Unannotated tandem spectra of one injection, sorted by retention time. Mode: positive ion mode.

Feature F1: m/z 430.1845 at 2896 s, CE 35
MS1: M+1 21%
190.1314: 2.56, 286.1186: 4.61, 326.1522: 100.00, 412.3672: 5.44

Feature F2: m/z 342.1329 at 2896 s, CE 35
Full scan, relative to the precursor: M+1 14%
278.2566: 4.81, 289.1059: 3.80, 296.2584: 17.46, 306.0860: 8.87, 324.2021: 100.00, 325.1394: 2.80

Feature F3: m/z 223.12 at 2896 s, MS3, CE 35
90.9221: 3.82, 106.8952: 3.02, 120.8865: 7.07, 127.0417: 48.10, 134.9514: 2.85, 136.8490: 8.89, 138.9196: 4.89, 145.0454: 6.49, 148.9660: 3.92, 153.1420: 7.87, 155.0729: 6.17, 159.1137: 6.33, 163.1990: 6.19, 165.0252: 49.88, 166.8492: 10.37, 177.2121: 54.54, 179.2054: 7.04, 181.1546: 4.06, 195.1563: 6.18, 205.1298: 100.00

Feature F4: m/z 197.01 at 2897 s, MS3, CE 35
94.8152: 5.55, 108.9551: 7.03, 112.9408: 19.71, 119.1561: 4.10, 123.0732: 36.11, 132.9914: 8.39, 137.1471: 36.82, 139.1344: 11.62, 140.9797: 24.50, 151.0690: 23.91, 160.8889: 15.64, 166.8269: 2.60, 179.0438: 100.00

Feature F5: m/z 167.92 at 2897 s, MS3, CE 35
83.9888: 8.67, 108.1424: 3.97, 109.9590: 100.00, 122.1743: 2.65, 123.8147: 3.80, 125.3519: 21.39, 126.0186: 83.40, 137.7623: 27.32, 140.2164: 6.95, 150.0355: 68.26

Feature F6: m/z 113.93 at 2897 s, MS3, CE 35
95.9267: 100.00

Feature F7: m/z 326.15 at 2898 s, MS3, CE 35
280.1728: 100.00, 298.0951: 2.84, 308.0481: 5.69

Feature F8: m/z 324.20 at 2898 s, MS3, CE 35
212.3029: 2.95, 214.1011: 2.39, 240.2654: 3.26, 278.0992: 66.46, 280.2083: 47.80, 282.4145: 7.39, 296.1472: 100.00, 306.1427: 63.18

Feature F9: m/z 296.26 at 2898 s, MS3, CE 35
212.0743: 3.26, 240.1006: 100.00, 252.2357: 2.22, 278.1839: 15.42

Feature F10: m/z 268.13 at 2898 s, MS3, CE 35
212.1297: 100.00, 252.1710: 3.80

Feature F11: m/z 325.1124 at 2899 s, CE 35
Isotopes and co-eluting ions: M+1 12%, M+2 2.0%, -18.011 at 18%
145.0246: 6.56, 162.8910: 17.55, 192.2417: 2.93, 216.7633: 3.64, 229.1140: 3.47, 247.0024: 4.82, 253.0376: 9.94, 258.3108: 8.50, 258.9184: 16.16, 268.2186: 77.73, 269.1341: 39.18, 271.0064: 18.82, 279.0919: 4.86, 288.2015: 6.56, 288.9808: 100.00, 307.0247: 19.48

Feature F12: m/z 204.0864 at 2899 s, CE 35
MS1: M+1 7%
95.8942: 14.18, 113.8872: 65.28, 126.0262: 26.42, 126.9951: 2.81, 137.9854: 35.89, 143.9570: 10.82, 144.9755: 2.00, 150.0398: 9.32, 156.0343: 21.13, 167.8991: 100.00, 186.0323: 40.31

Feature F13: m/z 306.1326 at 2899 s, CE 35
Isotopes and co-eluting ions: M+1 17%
214.1163: 8.53, 234.0707: 100.00, 288.0073: 14.38, 288.9315: 4.79

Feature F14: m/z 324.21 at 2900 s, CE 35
212.0918: 3.20, 268.2396: 100.00, 306.2294: 2.81

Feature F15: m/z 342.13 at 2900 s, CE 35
212.1196: 2.89, 278.1996: 24.68, 280.2462: 16.89, 296.3098: 20.51, 306.2501: 9.20, 307.2716: 3.15, 324.2690: 100.00, 325.0119: 3.92

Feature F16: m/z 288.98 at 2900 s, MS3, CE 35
126.9459: 14.97, 189.2346: 14.98, 199.2079: 9.17, 222.5952: 16.94, 243.2285: 20.00, 253.1031: 100.00, 271.2305: 27.05

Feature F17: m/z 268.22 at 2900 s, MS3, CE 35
106.8465: 3.08, 149.0668: 6.09, 212.0546: 100.00, 213.2083: 24.19

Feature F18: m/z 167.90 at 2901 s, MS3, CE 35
107.9235: 31.98, 109.9957: 43.21, 121.9081: 15.67, 125.9869: 100.00, 127.0454: 9.89, 138.0490: 21.35, 140.1605: 4.78, 149.8690: 67.97

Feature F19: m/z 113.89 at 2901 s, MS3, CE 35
96.0184: 100.00

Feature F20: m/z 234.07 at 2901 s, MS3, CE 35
191.0686: 2.16, 192.1530: 2.88, 206.1160: 100.00

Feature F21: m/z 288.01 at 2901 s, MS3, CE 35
186.2772: 65.53, 214.1789: 100.00, 234.2088: 78.03, 246.1844: 20.25, 270.4014: 26.27

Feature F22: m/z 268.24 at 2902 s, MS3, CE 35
212.0639: 100.00, 252.2074: 2.76

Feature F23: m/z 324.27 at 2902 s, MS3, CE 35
212.2400: 2.56, 240.1101: 3.74, 262.3759: 2.31, 278.1198: 60.01, 278.7709: 3.62, 280.1846: 39.75, 282.2962: 5.98, 296.2358: 100.00, 306.1470: 62.40

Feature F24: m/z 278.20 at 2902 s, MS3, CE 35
192.0571: 5.50, 249.1190: 2.28, 260.3324: 8.57, 263.1457: 100.00

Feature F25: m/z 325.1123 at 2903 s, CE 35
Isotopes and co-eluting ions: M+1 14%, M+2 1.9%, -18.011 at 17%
127.0636: 2.22, 144.8187: 2.97, 162.8594: 14.12, 212.0641: 3.19, 216.8969: 2.16, 223.0393: 4.25, 240.9895: 2.26, 246.9939: 4.38, 253.1076: 7.78, 258.7397: 15.83, 268.1573: 88.23, 269.2687: 54.35, 270.9984: 22.79, 288.7486: 100.00, 307.0879: 21.63

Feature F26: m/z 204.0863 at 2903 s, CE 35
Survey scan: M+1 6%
95.9950: 12.49, 96.9460: 2.04, 113.9116: 61.33, 125.9572: 27.56, 126.9493: 3.58, 138.0481: 27.05, 143.9798: 12.55, 150.0029: 9.34, 156.0531: 20.26, 167.9920: 100.00, 186.0149: 29.64

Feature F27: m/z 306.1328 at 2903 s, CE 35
214.1532: 7.79, 234.0842: 100.00, 288.0560: 12.74

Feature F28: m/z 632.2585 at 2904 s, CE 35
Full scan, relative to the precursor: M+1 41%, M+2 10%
289.3376: 2.70, 290.1308: 4.33, 330.3797: 2.58, 413.2546: 3.38, 452.4860: 25.37, 469.7462: 3.50, 470.4285: 100.00, 486.4552: 4.81, 561.9261: 2.18, 613.8842: 10.79

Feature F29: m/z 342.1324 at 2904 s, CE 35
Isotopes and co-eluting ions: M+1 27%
278.2233: 8.47, 280.2204: 8.10, 282.7950: 3.92, 296.2106: 19.18, 306.1992: 5.48, 307.1542: 3.67, 310.9072: 2.38, 324.1411: 100.00, 325.0023: 9.47

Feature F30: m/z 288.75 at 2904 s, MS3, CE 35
126.9900: 100.00

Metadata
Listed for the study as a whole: food metagenome, blank sample
Mass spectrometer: LTQ-FT (Thermo Fisher Scientific)
Sample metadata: organism: food metagenome; food: Honey
Dataset: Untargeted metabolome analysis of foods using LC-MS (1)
